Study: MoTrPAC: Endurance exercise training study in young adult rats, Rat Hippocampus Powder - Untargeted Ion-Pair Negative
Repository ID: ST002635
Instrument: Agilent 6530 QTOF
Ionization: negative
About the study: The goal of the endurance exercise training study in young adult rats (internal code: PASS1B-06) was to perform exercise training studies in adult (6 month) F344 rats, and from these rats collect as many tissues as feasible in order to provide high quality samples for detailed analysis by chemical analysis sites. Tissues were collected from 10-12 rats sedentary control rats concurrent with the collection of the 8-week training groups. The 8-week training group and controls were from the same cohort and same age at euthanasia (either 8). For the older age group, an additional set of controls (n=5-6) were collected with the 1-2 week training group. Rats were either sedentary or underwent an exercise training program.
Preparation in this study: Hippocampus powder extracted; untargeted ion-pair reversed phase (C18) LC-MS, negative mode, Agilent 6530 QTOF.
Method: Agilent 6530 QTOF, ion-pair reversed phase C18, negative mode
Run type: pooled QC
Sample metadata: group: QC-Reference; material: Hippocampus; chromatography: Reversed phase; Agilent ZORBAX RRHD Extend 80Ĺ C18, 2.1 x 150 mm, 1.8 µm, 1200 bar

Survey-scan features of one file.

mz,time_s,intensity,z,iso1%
217.854,117,1.0e3,-,-
558.971,118,1.8e3,-,-
658.944,118,1.3e3,-,-
627.020,118,1.2e3,-,-
703.005,118,9.3e2,-,-
634.957,118,9.0e2,-,-
481.984,118,8.9e2,-,-
641.973,118,8.3e2,-,-
756.943,119,9.2e2,-,-
632.957,120,1.2e3,-,-
645.983,120,8.7e2,-,-
217.004,121,3.0e3,-,-
463.012,121,2.8e3,1,23
474.969,121,2.1e3,-,-
234.976,121,1.4e3,-,-
650.928,121,1.1e3,-,-
740.949,121,1.1e3,1,73
575.948,121,1.0e3,-,-
374.993,122,2.5e3,-,-
545.016,122,1.8e3,-,-
482.985,122,1.2e3,-,-
496.982,122,1.1e3,-,-
143.991,122,1.1e3,-,-
476.964,122,1.1e3,-,-
796.961,122,1.1e3,-,-
398.983,122,1.0e3,-,-
592.939,122,9.6e2,-,-
550.886,122,9.3e2,-,-
680.960,122,8.4e2,-,-
674.946,122,8.4e2,-,-
638.975,123,2.4e3,-,-
558.967,123,1.5e3,-,-
656.952,123,1.4e3,-,-
714.958,123,1.3e3,-,-
662.987,123,1.3e3,-,-
580.985,123,1.3e3,-,-
702.996,123,1.2e3,-,-
135.031,123,9.7e2,-,-
738.951,123,9.5e2,-,-
552.887,123,9.5e2,-,-
540.000,123,8.6e2,-,-
556.972,124,3.3e3,-,-
381.010,124,2.8e3,-,-
216.854,124,2.5e3,-,-
456.996,124,2.2e3,-,-
498.986,124,1.4e3,-,-
397.005,124,1.2e3,-,-
734.931,124,1.0e3,-,-
554.977,124,9.6e2,-,-
614.924,124,9.1e2,-,-
278.981,124,8.7e2,-,-
640.973,125,1.8e3,-,-
720.975,125,1.7e3,-,-
446.003,125,1.7e3,-,-
732.936,125,1.3e3,-,-
516.953,125,1.2e3,-,-
492.948,125,1.2e3,-,-
400.977,125,9.2e2,-,-
616.920,125,8.8e2,-,-
480.986,126,2.5e3,-,-
621.002,126,1.9e3,-,-
299.006,126,1.5e3,-,-
392.965,126,1.2e3,-,-
576.939,127,1.4e3,-,-
510.933,127,1.2e3,-,-
422.997,127,9.7e2,-,-
616.093,129,1.1e3,-,-
497.150,130,1.1e3,-,-
360.130,131,1.7e3,-,-
531.083,131,1.1e3,-,-
180.067,132,2.9e3,-,-
491.132,132,1.8e3,-,-
562.205,132,1.7e3,-,-
612.199,132,1.3e3,-,-
467.049,132,1.1e3,-,-
568.223,132,9.0e2,-,-
271.004,133,2.0e3,-,-
480.203,133,1.8e3,-,-
486.223,133,1.6e3,-,-
333.143,133,1.6e3,-,-
409.129,133,1.4e3,-,-
625.128,133,1.4e3,-,-
611.172,133,9.0e2,-,-
310.151,133,8.6e2,-,-
787.137,133,8.5e2,-,-
770.183,133,8.5e2,-,-
594.229,134,1.8e3,-,-
528.070,134,1.6e3,-,-
446.067,134,1.2e3,-,-
512.227,134,1.2e3,-,-
647.147,134,9.2e2,-,-
376.101,136,1.2e3,-,-
698.097,136,1.0e3,-,-
628.044,137,1.8e3,-,-
374.994,137,9.4e2,-,-
452.084,139,2.3e3,-,-
710.052,139,1.4e3,-,-
610.072,139,1.2e3,-,-
574.948,139,1.1e3,-,-
634.063,139,1.1e3,-,-
629.146,140,8.9e2,-,-
470.056,141,2.4e3,-,-
534.085,141,1.8e3,-,-
529.178,142,2.4e3,-,-
208.985,142,1.5e3,-,-
383.143,142,1.2e3,-,-
431.226,142,1.1e3,-,-
457.125,142,1.1e3,-,-
542.130,142,1.1e3,-,-
637.085,142,9.4e2,-,-
544.137,142,9.2e2,-,-
771.296,142,8.7e2,-,-
277.084,143,2.9e3,-,-
623.133,143,2.5e3,-,-
618.222,143,2.3e3,-,-
595.339,143,2.1e3,-,-
605.160,143,1.8e3,-,-
402.158,143,1.8e3,-,-
689.295,143,1.7e3,-,-
415.028,143,1.6e3,-,-
464.039,143,1.6e3,-,-
611.182,143,1.6e3,-,-
454.215,143,1.5e3,-,-
688.184,143,1.5e3,-,-
576.159,143,1.5e3,-,-
742.396,143,1.4e3,-,-
577.219,143,1.3e3,-,-
310.150,143,1.3e3,-,-
747.306,143,1.3e3,-,-
547.149,143,1.3e3,-,-
453.190,143,1.3e3,-,-
776.208,143,1.3e3,-,-
681.142,143,1.2e3,-,-
599.140,143,1.2e3,-,-
563.166,143,1.2e3,-,-
114.934,143,1.1e3,-,-
685.275,143,1.0e3,-,-
687.160,143,1.0e3,-,-
574.098,143,1.0e3,-,-
783.107,143,9.4e2,-,-
863.115,143,9.3e2,-,-
695.210,143,9.1e2,-,-
697.215,143,8.4e2,-,-
594.230,144,3.4e3,1,30
130.945,144,3.3e3,-,-
289.184,144,3.3e3,-,-
442.262,144,3.0e3,-,-
600.249,144,3.0e3,-,-
671.323,144,2.8e3,-,-
530.199,144,2.6e3,-,-
536.219,144,2.6e3,-,-
665.303,144,2.3e3,-,-
212.091,144,2.2e3,-,-
683.273,144,2.2e3,-,-
459.126,144,2.2e3,-,-
524.265,144,2.0e3,-,-
617.113,144,1.8e3,-,-
607.291,144,1.8e3,-,-
361.000,144,1.7e3,-,-
702.295,144,1.7e3,-,-
676.233,144,1.7e3,-,-
583.239,144,1.6e3,-,-
570.138,144,1.6e3,-,-
424.143,144,1.5e3,-,-
532.198,144,1.4e3,-,-
423.083,144,1.4e3,-,-
677.343,144,1.3e3,-,-
714.248,144,1.3e3,-,-
417.065,144,1.3e3,-,-
567.191,144,1.2e3,-,-
512.078,144,1.2e3,-,-
670.214,144,1.2e3,-,-
614.199,144,1.1e3,-,-
534.216,144,1.1e3,-,-
538.217,144,1.1e3,-,-
588.149,144,1.1e3,-,-
753.327,144,1.0e3,-,-
748.413,144,9.9e2,-,-
79.958,144,9.5e2,-,-
517.040,144,9.3e2,-,-
583.300,145,3.0e3,-,-
368.077,145,2.7e3,-,-
561.170,145,2.7e3,-,-
612.203,145,2.7e3,-,-
130.087,145,2.4e3,-,-
558.164,145,2.3e3,1,55
487.089,145,2.3e3,-,-
549.216,145,2.2e3,-,-
478.142,145,1.9e3,-,-
448.193,145,1.8e3,-,-
465.145,145,1.6e3,-,-
564.179,145,1.6e3,-,-
765.278,145,1.6e3,-,-
100.934,145,1.6e3,-,-
377.122,145,1.6e3,-,-
452.211,145,1.5e3,-,-
535.109,145,1.5e3,-,-
543.198,145,1.4e3,-,-
588.111,145,1.4e3,-,-
572.101,145,1.4e3,-,-
